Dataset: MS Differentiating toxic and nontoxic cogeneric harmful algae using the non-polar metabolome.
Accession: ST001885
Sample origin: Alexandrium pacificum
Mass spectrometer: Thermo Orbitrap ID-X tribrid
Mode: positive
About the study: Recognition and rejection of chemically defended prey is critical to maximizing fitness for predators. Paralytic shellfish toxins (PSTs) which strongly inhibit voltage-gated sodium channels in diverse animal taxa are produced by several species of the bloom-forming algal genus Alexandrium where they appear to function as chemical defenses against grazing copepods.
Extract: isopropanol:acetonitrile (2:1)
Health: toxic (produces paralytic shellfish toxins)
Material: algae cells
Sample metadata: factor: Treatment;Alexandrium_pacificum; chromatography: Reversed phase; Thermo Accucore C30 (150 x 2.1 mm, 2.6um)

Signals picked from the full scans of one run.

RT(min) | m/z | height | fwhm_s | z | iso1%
9.48 | 1126.994 | 1.8e6 | 6 | - | -
9.48 | 448.327 | 5.8e5 | 165 | - | -
9.49 | 1026.943 | 6.4e5 | 4 | 1 | 69
9.49 | 1040.958 | 4.5e5 | 3 | 1 | 72
9.50 | 990.942 | 3.4e6 | 4 | 1 | 75
9.50 | 911.804 | 3.0e6 | 3 | 1 | 59
9.50 | 1102.995 | 2.9e6 | 3 | 1 | 71
9.50 | 1048.948 | 1.0e6 | 4 | 1 | 78
9.50 | 961.820 | 5.0e5 | 3 | 1 | 53
9.50 | 1161.073 | 4.7e5 | 4 | 1 | 72
9.50 | 1107.950 | 4.3e5 | 4 | 1 | 101
9.50 | 934.880 | 4.3e5 | 3 | 1 | 56
9.50 | 1795.663 | 4.0e5 | 2 | 1 | 104
9.51 | 1076.979 | 3.3e6 | 4 | 1 | 76
9.51 | 806.796 | 2.7e6 | 4 | 1 | 60
9.51 | 1022.932 | 8.9e5 | 3 | 1 | 70
9.51 | 885.789 | 6.2e5 | 3 | - | -
9.51 | 1147.057 | 5.5e5 | 4 | 1 | 93
9.51 | 1081.934 | 5.4e5 | 4 | 1 | 81
9.51 | 1173.073 | 4.8e5 | 4 | 1 | 80
9.52 | 950.911 | 1.4e6 | 4 | 1 | 76
9.52 | 964.927 | 1.1e6 | 4 | 1 | 64
9.53 | 1319.234 | 3.2e6 | 3 | 1 | 100
9.53 | 338.342 | 7.6e5 | 145 | - | -
9.53 | 1074.964 | 7.1e5 | 4 | - | -
9.54 | 982.880 | 3.3e6 | 6 | 1 | 66
9.54 | 1359.266 | 1.0e6 | 3 | 1 | 109
9.54 | 1421.282 | 8.6e5 | 3 | 1 | 87
9.54 | 668.634 | 8.4e5 | 3 | 1 | 40
9.54 | 770.681 | 2.7e6 | 3 | 1 | 56
9.54 | 1179.023 | 1.8e6 | 6 | 1 | 78
9.54 | 1129.010 | 1.7e6 | 4 | 1 | 96
9.54 | 1307.234 | 7.3e5 | 3 | 1 | 113
9.54 | 1002.943 | 5.2e5 | 4 | 1 | 58
9.54 | 1205.041 | 3.9e5 | 4 | 1 | 96
9.54 | 1016.958 | 3.9e5 | 4 | 1 | 70
9.55 | 1100.979 | 3.0e6 | 3 | 1 | 68
9.55 | 1293.219 | 2.5e6 | 3 | 1 | 105
9.55 | 369.352 | 1.3e6 | 4 | 1 | 29
9.55 | 1333.250 | 7.0e5 | 4 | 1 | 108
9.55 | 1105.935 | 4.5e5 | 3 | 1 | 64
9.55 | 1281.219 | 4.4e5 | 4 | 1 | 79
9.55 | 1395.266 | 3.7e5 | 3 | 1 | 126
9.56 | 1267.203 | 1.7e6 | 3 | 1 | 89
9.56 | 1917.803 | 4.9e5 | 3 | 1 | 146
9.57 | 984.896 | 1.3e6 | 3 | 1 | 77
9.57 | 968.901 | 5.4e5 | 3 | 1 | 67
9.57 | 464.373 | 5.3e5 | 160 | - | -
9.57 | 1891.788 | 4.8e5 | 3 | 1 | 146
9.58 | 1078.974 | 2.9e6 | 3 | 1 | 75
9.58 | 1028.958 | 2.8e6 | 4 | 1 | 68
9.58 | 1092.989 | 2.3e6 | 3 | 1 | 75
9.58 | 1042.974 | 2.1e6 | 3 | 1 | 72
9.58 | 1013.851 | 1.9e6 | 3 | 1 | 76
9.58 | 279.159 | 1.2e6 | 147 | 1 | 21
9.58 | 1119.005 | 4.4e5 | 3 | 1 | 88
9.58 | 1105.993 | 4.3e5 | 3 | 1 | 35
9.59 | 963.835 | 1.4e6 | 4 | 1 | 62
9.59 | 1082.969 | 4.2e5 | 5 | 1 | 64
9.60 | 892.869 | 1.4e6 | 3 | 1 | 53
9.60 | 458.420 | 9.0e5 | 167 | - | -
9.60 | 908.901 | 5.8e5 | 4 | 1 | 62
9.60 | 1060.927 | 5.2e5 | 4 | 1 | 73
9.61 | 838.822 | 3.3e6 | 3 | 1 | 60
9.61 | 922.916 | 4.3e5 | 3 | 1 | 59
9.63 | 1105.010 | 2.1e6 | 4 | 1 | 83
9.63 | 1175.089 | 4.9e5 | 4 | 1 | 79
9.63 | 1109.966 | 4.0e5 | 4 | 1 | 75
9.63 | 1189.104 | 3.7e5 | 4 | 1 | 83
9.64 | 1131.026 | 2.4e6 | 3 | 1 | 74
9.64 | 1076.979 | 1.3e6 | 3 | 1 | 82
9.64 | 886.838 | 8.6e5 | 3 | 1 | 71
9.64 | 1050.964 | 6.2e5 | 4 | 1 | 97
9.64 | 1201.104 | 4.0e5 | 4 | 1 | 74
9.64 | 1135.981 | 3.9e5 | 4 | 1 | 78
9.65 | 1102.995 | 6.6e5 | 4 | - | -
9.65 | 1084.984 | 4.9e5 | 4 | 1 | 74
9.66 | 1004.958 | 2.0e6 | 4 | 1 | 83
9.66 | 1018.974 | 1.7e6 | 3 | 1 | 71
9.66 | 939.835 | 1.5e6 | 3 | 1 | 60
9.66 | 913.820 | 6.6e5 | 3 | 1 | 49
9.67 | 978.942 | 1.1e6 | 3 | 1 | 61
9.67 | 992.958 | 7.6e5 | 3 | 1 | 82
9.67 | 994.916 | 6.9e5 | 3 | 1 | 55
9.67 | 965.851 | 4.2e5 | 4 | 1 | 79
9.68 | 1241.021 | 1.3e6 | 3 | 1 | 85
9.68 | 1030.974 | 5.9e5 | 4 | 1 | 81
9.68 | 1044.989 | 5.7e5 | 3 | 1 | 55
9.68 | 1111.000 | 4.2e5 | 4 | 1 | 87
9.71 | 1403.328 | 2.2e6 | 3 | 1 | 101
9.71 | 1408.284 | 4.1e5 | 2 | 1 | 114
9.72 | 986.911 | 5.7e5 | 6 | 1 | 61
9.72 | 942.827 | 3.9e5 | 4 | 1 | 84
9.73 | 996.932 | 2.3e6 | 3 | 1 | 73
9.73 | 1036.927 | 7.1e5 | 3 | 1 | 71
9.73 | 1360.286 | 4.6e5 | 3 | 1 | 109
9.73 | 1067.010 | 4.0e5 | 3 | 1 | 82
9.74 | 1377.312 | 1.6e6 | 3 | 1 | 116
9.74 | 1088.958 | 1.4e6 | 3 | 1 | 72
9.74 | 1133.042 | 1.1e6 | 4 | 1 | 82
9.74 | 472.436 | 4.4e5 | 154 | - | -
9.75 | 1351.297 | 1.1e6 | 3 | 1 | 100
9.75 | 920.901 | 4.5e5 | 4 | 1 | 68
9.76 | 1334.270 | 1.2e6 | 3 | 1 | 103
9.76 | 1356.252 | 3.8e5 | 4 | 1 | 108
9.77 | 866.854 | 1.4e6 | 4 | 1 | 65
9.77 | 1105.010 | 1.1e6 | 4 | 1 | 77
9.77 | 1261.120 | 4.9e5 | 4 | 1 | 90
9.78 | 493.408 | 1.5e6 | 166 | - | -
9.80 | 1032.989 | 2.7e6 | 4 | 1 | 71
9.80 | 1047.005 | 1.8e6 | 4 | 1 | 77
9.80 | 967.866 | 1.7e6 | 4 | 1 | 69
9.80 | 988.927 | 6.0e5 | 4 | 1 | 64
9.81 | 936.896 | 2.7e6 | 4 | 1 | 57
9.81 | 1006.974 | 4.0e5 | 3 | 1 | 76
9.85 | 894.828 | 3.9e5 | 4 | 1 | 45
9.90 | 922.786 | 2.8e6 | 2 | 1 | 62
9.90 | 822.755 | 2.0e6 | 2 | 1 | 54
9.90 | 876.802 | 2.0e6 | 2 | 1 | 62
9.90 | 848.771 | 1.9e6 | 2 | 1 | 56
9.90 | 894.755 | 1.7e6 | 2 | 1 | 59
9.90 | 850.786 | 1.5e6 | 2 | 1 | 56
9.90 | 868.739 | 1.5e6 | 2 | 1 | 64
9.90 | 896.770 | 1.4e6 | 4 | 1 | 68
9.90 | 968.771 | 1.2e6 | 2 | - | -
9.90 | 918.755 | 8.5e5 | 2 | - | -
9.90 | 794.724 | 7.7e5 | 3 | - | -
9.90 | 750.559 | 7.5e5 | 145 | - | -
9.90 | 846.755 | 7.3e5 | 3 | - | -
9.90 | 764.574 | 6.6e5 | 147 | - | -
9.90 | 872.771 | 5.5e5 | 4 | - | -
9.90 | 700.628 | 4.4e5 | 2 | 1 | 37
9.92 | 1119.020 | 1.7e6 | 3 | 1 | 84
9.95 | 990.942 | 4.0e5 | 4 | 1 | 68
10.08 | 922.916 | 4.2e5 | 4 | 1 | 68
10.17 | 480.396 | 4.7e5 | 146 | - | -
10.18 | 1301.166 | 3.7e5 | 4 | 1 | 97
10.74 | 430.914 | 4.2e5 | 38 | - | -
11.41 | 414.270 | 9.4e5 | 104 | - | -
11.46 | 301.141 | 1.6e6 | 112 | - | -
11.55 | 393.297 | 5.9e5 | 97 | - | -
11.69 | 922.786 | 8.9e5 | 3 | 1 | 72
11.69 | 876.802 | 8.7e5 | 2 | 1 | 61
11.69 | 822.755 | 8.3e5 | 2 | 1 | 60
11.69 | 848.770 | 7.5e5 | 2 | 1 | 68
11.69 | 814.620 | 7.3e5 | 3 | - | -
11.69 | 850.786 | 7.1e5 | 2 | 1 | 61
11.69 | 868.739 | 7.1e5 | 3 | 1 | 70
11.69 | 894.755 | 6.4e5 | 3 | 1 | 67
11.69 | 800.604 | 5.7e5 | 3 | 1 | 57
11.69 | 896.770 | 5.3e5 | 3 | 1 | 67
11.69 | 968.770 | 5.1e5 | 2 | 1 | 69
11.69 | 700.627 | 4.8e5 | 3 | - | -
11.69 | 918.755 | 4.5e5 | 2 | 1 | 54
11.69 | 658.541 | 3.9e5 | 2 | 1 | 41
11.70 | 429.240 | 3.8e5 | 65 | - | -
11.75 | 814.619 | 1.9e6 | 3 | 1 | 48
11.75 | 876.802 | 1.3e6 | 2 | 1 | 62
11.75 | 922.786 | 1.2e6 | 2 | 1 | 68
11.75 | 848.770 | 1.1e6 | 2 | 1 | 56
11.75 | 822.755 | 1.1e6 | 2 | 1 | 62
11.75 | 894.755 | 9.5e5 | 4 | 1 | 50
11.75 | 800.604 | 8.9e5 | 2 | 1 | 58
11.75 | 868.739 | 7.8e5 | 3 | 1 | 64
11.75 | 896.770 | 7.4e5 | 3 | 1 | 65
11.75 | 786.588 | 6.6e5 | 4 | - | -
11.75 | 968.770 | 5.8e5 | 3 | 1 | 72
11.75 | 851.789 | 5.2e5 | 4 | - | -
11.75 | 794.723 | 4.7e5 | 2 | 1 | 56
11.75 | 926.744 | 4.4e5 | 4 | 1 | 50
11.75 | 918.755 | 4.4e5 | 4 | 1 | 71
11.75 | 846.755 | 3.7e5 | 3 | 1 | 62
11.76 | 838.838 | 7.9e5 | 7 | - | -
11.77 | 226.951 | 1.9e6 | 7 | 1 | 4
11.77 | 430.914 | 1.7e6 | 7 | 1 | 6
11.77 | 498.901 | 1.3e6 | 7 | 1 | 7
11.77 | 566.889 | 1.2e6 | 7 | 1 | 9
11.77 | 702.864 | 1.1e6 | 7 | 1 | 10
11.77 | 770.851 | 9.8e5 | 7 | 1 | 14
11.77 | 634.876 | 9.3e5 | 7 | 1 | 11
11.77 | 362.926 | 8.7e5 | 7 | 1 | 7
11.77 | 906.826 | 6.7e5 | 6 | 1 | 15
11.77 | 974.813 | 6.1e5 | 7 | 1 | 18
11.77 | 1042.801 | 5.1e5 | 6 | 1 | 20
11.77 | 1110.788 | 4.7e5 | 6 | 1 | 20
11.77 | 158.964 | 4.5e5 | 6 | - | -
11.87 | 800.604 | 8.3e5 | 7 | 1 | 47
11.87 | 814.619 | 5.4e5 | 5 | 1 | 61
